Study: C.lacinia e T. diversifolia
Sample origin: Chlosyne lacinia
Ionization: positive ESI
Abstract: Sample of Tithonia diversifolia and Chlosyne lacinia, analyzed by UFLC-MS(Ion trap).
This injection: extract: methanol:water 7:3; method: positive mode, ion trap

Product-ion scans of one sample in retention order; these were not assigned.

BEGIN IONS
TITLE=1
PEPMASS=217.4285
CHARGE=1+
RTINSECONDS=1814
80.9982 144
81.2323 37
177.1175 999
END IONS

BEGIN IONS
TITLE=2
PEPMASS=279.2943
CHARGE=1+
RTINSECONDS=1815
149.1220 604
173.1534 43
189.1482 95
194.0621 24
200.9552 65
201.1466 96
204.8359 27
205.1170 212
219.1156 999
223.2286 82
235.1172 87
END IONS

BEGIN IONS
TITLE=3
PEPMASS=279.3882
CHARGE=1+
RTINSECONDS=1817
149.1206 248
163.0229 45
191.0565 70
194.0581 61
201.0684 167
205.1184 246
219.1380 999
223.1795 22
233.1789 21
237.1170 22
261.2064 74
END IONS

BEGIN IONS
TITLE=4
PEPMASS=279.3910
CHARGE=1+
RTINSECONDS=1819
149.1013 510
194.9314 46
201.1014 141
205.0990 189
219.1348 999
223.2421 29
233.0942 32
238.0543 32
252.1166 33
260.2422 75
261.0853 39
END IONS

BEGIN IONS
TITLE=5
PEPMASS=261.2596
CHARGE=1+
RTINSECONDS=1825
109.1165 101
150.0544 193
155.1742 23
175.9922 80
199.2096 120
201.1575 312
202.1144 50
215.0375 394
215.2067 25
243.1697 999
END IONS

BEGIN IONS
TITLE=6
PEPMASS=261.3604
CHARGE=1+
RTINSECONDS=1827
187.1738 28
189.0859 272
197.0229 98
201.1782 150
203.0855 62
215.2243 431
219.2571 123
239.1796 237
243.1980 999
252.1479 210
END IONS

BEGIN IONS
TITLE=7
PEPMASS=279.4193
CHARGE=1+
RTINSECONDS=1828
149.0997 615
201.0964 330
205.1772 245
219.1162 999
237.7925 21
261.0657 27
END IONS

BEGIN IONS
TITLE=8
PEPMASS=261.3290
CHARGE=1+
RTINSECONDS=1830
117.1473 65
158.0533 99
169.2106 161
172.0221 94
173.0913 75
183.1793 370
189.0539 217
199.0859 106
215.1084 999
225.2109 294
237.9923 234
243.1954 868
END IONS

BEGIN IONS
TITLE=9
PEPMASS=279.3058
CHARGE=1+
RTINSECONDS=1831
149.0555 240
201.0783 197
201.2043 48
203.2416 31
205.1076 200
205.2536 31
219.1247 999
242.8671 86
251.1891 73
END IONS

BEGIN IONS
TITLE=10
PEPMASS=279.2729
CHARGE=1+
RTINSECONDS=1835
81.1158 50
149.1137 567
163.1483 28
167.0544 81
169.1173 55
201.1455 473
205.0808 313
219.1057 999
233.1585 65
237.2421 49
END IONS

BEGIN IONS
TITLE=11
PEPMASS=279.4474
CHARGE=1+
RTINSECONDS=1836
149.0975 385
173.1167 37
201.0802 78
205.2312 156
219.1550 999
END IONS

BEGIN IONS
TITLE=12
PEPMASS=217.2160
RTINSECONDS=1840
108.0855 770
173.1428 62
174.9988 392
176.1233 591
211.2119 999
END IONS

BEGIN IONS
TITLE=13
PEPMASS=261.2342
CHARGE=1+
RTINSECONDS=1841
125.0546 105
145.1481 112
165.1169 314
201.1718 88
215.2010 801
217.1028 101
220.1477 134
225.0228 156
243.1520 999
END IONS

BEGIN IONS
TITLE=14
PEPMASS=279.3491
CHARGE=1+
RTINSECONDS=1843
149.1411 339
191.1796 25
194.0452 22
201.0796 82
201.2365 23
205.1425 110
219.1073 999
222.1793 24
238.0176 20
251.0230 22
END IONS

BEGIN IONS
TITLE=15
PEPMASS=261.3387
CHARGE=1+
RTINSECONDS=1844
108.1472 70
135.1785 86
149.1519 166
173.1800 55
192.9605 151
201.0866 323
203.0529 40
215.1740 999
219.9606 118
225.2540 403
229.2102 144
233.1796 176
243.1449 755
243.2711 309
END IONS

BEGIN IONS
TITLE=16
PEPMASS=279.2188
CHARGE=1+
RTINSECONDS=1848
149.1663 341
194.0229 26
201.0679 99
205.0910 203
219.1526 999
END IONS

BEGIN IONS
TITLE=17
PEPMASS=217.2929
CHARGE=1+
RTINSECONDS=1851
81.2105 710
91.2395 114
160.2411 260
174.9608 999
176.0417 29
193.0198 184
END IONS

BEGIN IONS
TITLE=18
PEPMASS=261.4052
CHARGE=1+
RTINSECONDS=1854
140.1157 23
143.0853 123
147.0843 58
192.8666 58
201.1978 320
203.1483 310
205.2108 124
215.2031 236
220.9291 201
225.1795 300
243.1684 999
END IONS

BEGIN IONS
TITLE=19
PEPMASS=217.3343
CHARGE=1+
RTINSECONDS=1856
81.2080 109
121.1793 168
136.2422 961
176.1424 441
188.2144 999
END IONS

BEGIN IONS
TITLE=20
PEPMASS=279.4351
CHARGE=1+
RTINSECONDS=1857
149.1318 156
201.1063 176
205.1897 95
219.1077 999
242.9140 37
END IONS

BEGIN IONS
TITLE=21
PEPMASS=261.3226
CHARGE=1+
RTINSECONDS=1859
157.1173 140
161.2095 95
163.0855 137
175.1146 32
183.1793 45
192.8983 123
199.1794 229
201.1053 490
203.1482 323
215.1609 999
215.2749 113
242.0919 66
243.1826 761
END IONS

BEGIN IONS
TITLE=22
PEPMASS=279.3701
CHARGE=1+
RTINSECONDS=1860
133.1482 38
149.0869 420
163.1166 25
190.8261 29
193.9297 22
201.1040 107
204.8088 70
205.1244 151
219.1573 999
223.1167 64
225.1166 38
END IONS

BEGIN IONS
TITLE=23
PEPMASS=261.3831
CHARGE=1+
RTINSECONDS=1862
163.1479 78
173.1523 71
175.0545 138
196.9337 87
197.1338 44
201.1323 283
215.2502 518
217.2731 129
219.1276 35
243.1597 999
END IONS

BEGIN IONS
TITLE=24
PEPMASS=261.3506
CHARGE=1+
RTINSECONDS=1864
188.2393 30
192.9918 117
201.2106 344
203.1798 44
204.1484 179
215.1231 560
238.0233 90
243.1755 999
END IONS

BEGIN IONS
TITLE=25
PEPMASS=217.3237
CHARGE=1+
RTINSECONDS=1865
81.1343 280
95.4186 999
149.0201 644
170.1799 457
176.0541 433
197.5108 803
END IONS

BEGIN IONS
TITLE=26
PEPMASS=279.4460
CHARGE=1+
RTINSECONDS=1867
149.1171 374
193.9603 20
201.1135 177
205.1885 97
210.9608 26
219.1124 999
220.9308 37
END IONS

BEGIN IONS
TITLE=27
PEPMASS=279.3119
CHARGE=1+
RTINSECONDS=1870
149.1037 307
201.1245 130
205.1064 144
219.1412 999
220.1389 22
238.9610 40
END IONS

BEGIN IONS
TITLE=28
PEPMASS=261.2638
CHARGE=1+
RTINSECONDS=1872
135.0232 313
186.9920 560
190.1485 343
192.9919 186
203.2277 538
215.0039 724
215.2145 999
234.0835 420
243.1393 998
243.2577 484
END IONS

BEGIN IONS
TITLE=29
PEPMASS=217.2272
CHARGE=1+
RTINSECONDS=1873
148.0543 237
159.0213 80
174.2109 525
175.0230 357
192.9781 999
END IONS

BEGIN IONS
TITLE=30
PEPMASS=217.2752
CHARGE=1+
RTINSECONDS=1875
80.9902 113
91.1294 254
153.1483 515
161.1483 583
176.0495 999
END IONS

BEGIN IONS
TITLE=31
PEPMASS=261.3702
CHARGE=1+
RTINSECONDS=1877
155.1795 111
166.1165 71
185.2109 48
197.1565 455
214.9924 54
215.2433 246
225.1792 145
233.1518 116
243.2471 999
END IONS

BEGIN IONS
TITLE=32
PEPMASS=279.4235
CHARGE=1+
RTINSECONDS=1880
149.1553 354
201.1188 111
204.8667 25
205.1508 109
219.1437 999
233.0544 31
243.0499 32
END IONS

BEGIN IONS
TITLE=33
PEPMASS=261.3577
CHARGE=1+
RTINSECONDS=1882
175.1156 62
199.1171 535
201.0537 105
203.1139 24
204.2421 74
215.1611 543
215.9919 115
233.1475 54
243.1656 999
END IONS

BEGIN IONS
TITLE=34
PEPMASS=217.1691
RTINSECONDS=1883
171.1469 104
175.0399 999
188.9609 619
193.0592 743
END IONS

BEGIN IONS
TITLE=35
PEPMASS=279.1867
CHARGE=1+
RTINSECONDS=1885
149.1232 546
201.0550 163
205.1447 29
219.0937 999
219.2409 45
223.1794 34
257.8979 39
END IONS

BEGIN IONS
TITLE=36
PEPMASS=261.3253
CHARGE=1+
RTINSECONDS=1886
171.2095 55
173.2104 109
197.0857 315
201.1169 70
215.1805 999
219.0859 117
220.0543 108
225.1793 168
233.2103 90
242.0859 239
243.1668 628
END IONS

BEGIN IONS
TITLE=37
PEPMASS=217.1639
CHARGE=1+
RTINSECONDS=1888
149.0236 356
175.0677 999
192.8706 178
193.0744 62
194.0847 165
200.2108 185
END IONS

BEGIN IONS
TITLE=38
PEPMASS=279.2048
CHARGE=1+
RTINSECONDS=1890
149.1134 308
194.1171 24
201.1569 255
205.0989 167
219.1342 999
252.0545 30
258.0247 104
END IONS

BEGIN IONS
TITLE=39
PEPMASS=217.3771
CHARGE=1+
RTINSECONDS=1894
149.0165 84
176.0237 331
177.0770 880
198.1481 999
END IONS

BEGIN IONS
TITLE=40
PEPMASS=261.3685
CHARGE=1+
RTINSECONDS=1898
131.1162 63
159.2085 43
163.0859 40
215.1666 999
225.1171 215
238.0552 213
242.2703 34
243.2029 799
END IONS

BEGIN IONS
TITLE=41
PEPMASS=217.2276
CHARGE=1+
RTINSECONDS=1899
145.1172 403
175.0301 999
176.0548 449
193.0232 435
194.1796 236
END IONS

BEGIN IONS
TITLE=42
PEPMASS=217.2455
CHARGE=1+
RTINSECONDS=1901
148.8970 172
175.1431 999
175.9308 973
192.9921 731
END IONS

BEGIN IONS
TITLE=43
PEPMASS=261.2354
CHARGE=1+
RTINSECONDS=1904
123.1598 197
171.0521 22
177.0861 89
199.1712 344
215.1165 58
243.1562 999
246.0546 174
END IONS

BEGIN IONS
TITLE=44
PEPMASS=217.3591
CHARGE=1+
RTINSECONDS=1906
148.9611 184
159.0925 999
160.2105 665
176.0208 45
177.0222 215
189.1485 205
196.1435 28
END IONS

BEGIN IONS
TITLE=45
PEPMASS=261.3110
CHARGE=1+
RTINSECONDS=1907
169.2105 200
197.0543 260
201.2559 200
203.1798 172
215.2735 989
219.2734 460
220.1477 77
225.1476 129
243.1524 999
243.2819 63
END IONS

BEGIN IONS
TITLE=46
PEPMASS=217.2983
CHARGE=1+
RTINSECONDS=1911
177.0846 999
END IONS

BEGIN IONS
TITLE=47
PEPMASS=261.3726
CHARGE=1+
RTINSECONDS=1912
147.1166 162
163.1169 446
171.1170 213
176.0838 34
187.1150 39
199.1169 199
201.1953 440
215.1159 417
225.2380 89
243.1670 999
END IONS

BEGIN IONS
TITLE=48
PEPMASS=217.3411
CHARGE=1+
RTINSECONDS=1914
175.1159 999
176.1462 312
177.0203 578
END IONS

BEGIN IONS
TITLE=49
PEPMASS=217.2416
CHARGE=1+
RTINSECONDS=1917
81.2395 204
91.2698 697
133.1984 38
174.9904 999
193.3065 259
END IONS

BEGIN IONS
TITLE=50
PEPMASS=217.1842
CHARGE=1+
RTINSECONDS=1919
172.0219 91
175.0467 999
193.0545 206
199.1139 61
END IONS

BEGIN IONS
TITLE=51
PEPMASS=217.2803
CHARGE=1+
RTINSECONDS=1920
146.1667 35
157.1477 424
175.1171 382
176.1172 523
177.0180 69
193.0235 999
198.1460 89
END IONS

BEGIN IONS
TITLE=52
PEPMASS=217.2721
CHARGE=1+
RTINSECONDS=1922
81.0857 546
157.1794 426
174.9623 999
176.1159 187
189.0603 800
198.1478 534
END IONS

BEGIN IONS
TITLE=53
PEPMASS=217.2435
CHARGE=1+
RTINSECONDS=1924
81.1790 360
91.1472 192
175.9443 999
END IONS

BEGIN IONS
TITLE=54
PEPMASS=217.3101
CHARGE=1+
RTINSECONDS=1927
81.0882 115
118.1743 84
176.9978 999
END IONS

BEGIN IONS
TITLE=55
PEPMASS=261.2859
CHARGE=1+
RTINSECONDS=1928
108.1171 377
172.9923 209
173.9922 194
185.2091 143
201.1172 218
203.0844 110
215.1817 340
219.8980 293
243.1045 999
247.8979 164
END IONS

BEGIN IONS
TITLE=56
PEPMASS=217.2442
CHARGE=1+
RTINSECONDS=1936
81.1661 398
176.0678 999
END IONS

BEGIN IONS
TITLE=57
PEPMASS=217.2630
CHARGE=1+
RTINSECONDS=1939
81.1520 999
91.1703 382
176.9884 678
199.2409 245
END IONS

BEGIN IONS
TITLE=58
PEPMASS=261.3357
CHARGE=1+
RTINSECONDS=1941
199.2420 276
201.1100 21
215.1952 225
217.1491 98
243.2526 999
END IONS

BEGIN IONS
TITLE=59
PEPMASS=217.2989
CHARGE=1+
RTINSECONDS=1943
156.2421 999
175.1140 208
199.2101 334
202.5604 90
END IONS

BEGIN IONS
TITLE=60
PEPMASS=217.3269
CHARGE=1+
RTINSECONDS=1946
91.1046 65
176.0836 184
176.9607 999
END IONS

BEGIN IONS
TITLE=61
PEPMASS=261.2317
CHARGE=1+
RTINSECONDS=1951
125.1140 44
132.0544 145
133.0546 186
175.1484 175
176.0859 142
201.1438 62
202.9922 81
213.0540 170
215.1685 954
243.1978 999
END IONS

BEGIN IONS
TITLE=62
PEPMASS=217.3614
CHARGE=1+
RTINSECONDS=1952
63.3354 999
158.9604 457
176.0231 662
199.3027 276
202.0260 318
END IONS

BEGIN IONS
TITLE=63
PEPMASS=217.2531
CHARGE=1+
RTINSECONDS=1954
175.0849 999
176.9873 348
END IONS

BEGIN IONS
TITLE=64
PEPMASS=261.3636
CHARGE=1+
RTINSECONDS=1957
201.1795 539
215.1171 445
225.1169 234
233.2412 124
243.1292 999
END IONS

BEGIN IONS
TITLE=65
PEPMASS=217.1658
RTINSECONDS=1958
81.0844 184
133.9923 90
175.0427 999
193.0233 476
END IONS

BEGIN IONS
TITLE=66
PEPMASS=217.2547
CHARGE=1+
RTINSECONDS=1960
81.1156 266
175.0545 851
195.8981 436
198.1793 999
END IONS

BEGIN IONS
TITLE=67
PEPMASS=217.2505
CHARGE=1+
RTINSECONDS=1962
91.0852 318
157.1796 999
166.9280 225
171.9910 396
175.0540 329
END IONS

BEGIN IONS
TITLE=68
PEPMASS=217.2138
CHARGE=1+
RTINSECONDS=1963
81.1463 32
174.5857 116
175.0741 999
176.0279 376
END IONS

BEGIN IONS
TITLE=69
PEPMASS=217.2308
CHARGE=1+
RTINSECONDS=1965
91.0796 517
153.0486 40
174.9797 999
175.2266 65
203.0853 150
END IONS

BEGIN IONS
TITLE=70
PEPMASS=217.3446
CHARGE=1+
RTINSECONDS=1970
81.2416 999
91.2594 481
143.1477 688
158.3041 407
END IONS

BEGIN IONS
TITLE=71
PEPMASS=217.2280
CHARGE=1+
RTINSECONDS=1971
81.1217 999
152.8647 165
END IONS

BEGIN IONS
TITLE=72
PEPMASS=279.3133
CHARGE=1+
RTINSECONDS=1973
149.1493 161
201.1025 168
205.2004 166
214.9607 51
219.1248 999
220.2721 25
242.9296 90
END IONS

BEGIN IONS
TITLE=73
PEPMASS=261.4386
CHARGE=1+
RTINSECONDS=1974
137.1479 121
176.1479 66
192.9292 136
199.1484 155
200.8659 92
201.1804 176
215.1217 779
219.7699 57
234.1170 159
243.1605 999
END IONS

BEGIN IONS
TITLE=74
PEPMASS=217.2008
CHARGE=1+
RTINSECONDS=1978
147.8985 382
174.0854 510
175.0937 679
180.1171 999
END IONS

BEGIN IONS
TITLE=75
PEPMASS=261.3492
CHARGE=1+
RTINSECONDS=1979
153.1797 113
171.1796 281
181.0233 147
187.2106 84
192.9982 108
194.1165 86
215.1230 597
217.2102 138
219.9919 99
225.0857 143
243.1481 999
END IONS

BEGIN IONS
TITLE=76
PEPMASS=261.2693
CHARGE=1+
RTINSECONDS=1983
183.2093 120
189.1170 83
201.2101 231
215.1373 999
220.1171 164
243.2104 451
END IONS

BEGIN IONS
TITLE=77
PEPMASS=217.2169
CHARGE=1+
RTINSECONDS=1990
148.9295 219
175.0233 999
END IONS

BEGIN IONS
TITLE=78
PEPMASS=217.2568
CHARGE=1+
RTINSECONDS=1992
80.8555 36
148.2112 542
175.9921 999
198.0524 187
END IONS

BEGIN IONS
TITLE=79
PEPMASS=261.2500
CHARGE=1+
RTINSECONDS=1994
124.0221 60
183.1477 184
215.1815 697
217.1167 377
243.1423 999
END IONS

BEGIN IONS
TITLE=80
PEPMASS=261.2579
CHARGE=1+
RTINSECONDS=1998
179.0221 151
217.1791 94
219.7986 20
229.2729 278
243.2351 999
END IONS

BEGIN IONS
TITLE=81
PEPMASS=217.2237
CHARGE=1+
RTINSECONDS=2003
81.1142 181
175.0690 999
176.0547 852
END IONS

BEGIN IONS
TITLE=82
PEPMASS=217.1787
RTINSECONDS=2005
173.9290 252
175.0180 426
176.1483 999
192.9575 53
END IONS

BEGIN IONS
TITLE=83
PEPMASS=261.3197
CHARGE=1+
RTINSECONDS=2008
161.1791 286
183.1473 90
215.1548 449
243.1746 999
END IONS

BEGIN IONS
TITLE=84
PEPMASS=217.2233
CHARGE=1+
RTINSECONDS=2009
81.1357 999
175.1153 358
END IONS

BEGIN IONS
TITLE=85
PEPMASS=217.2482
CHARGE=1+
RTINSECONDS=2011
81.1648 908
176.1437 999
189.1736 69
END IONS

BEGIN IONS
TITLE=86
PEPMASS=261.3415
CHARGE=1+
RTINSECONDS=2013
134.9911 79
173.1478 340
201.0832 85
215.1371 866
243.1989 999
244.7957 138
END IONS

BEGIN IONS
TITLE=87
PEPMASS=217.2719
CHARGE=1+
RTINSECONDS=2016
174.1792 290
175.1165 197
176.0409 999
176.8354 128
END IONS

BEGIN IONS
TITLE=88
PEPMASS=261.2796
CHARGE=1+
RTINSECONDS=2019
135.1771 239
193.8983 415
197.0543 645
215.0830 134
216.0547 392
243.1483 999
END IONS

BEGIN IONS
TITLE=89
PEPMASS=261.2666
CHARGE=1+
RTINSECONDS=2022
176.0842 80
194.1270 139
215.2107 114
225.1453 284
233.1172 77
243.1353 999
END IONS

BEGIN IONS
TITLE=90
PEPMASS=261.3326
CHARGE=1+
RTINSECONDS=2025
176.1791 237
192.9295 166
194.1482 288
201.1471 136
203.0542 213
215.1482 329
243.1195 999
243.2705 217
END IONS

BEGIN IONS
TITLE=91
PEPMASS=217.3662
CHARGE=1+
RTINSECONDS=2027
81.0729 52
161.1480 749
177.1796 999
199.3673 339
END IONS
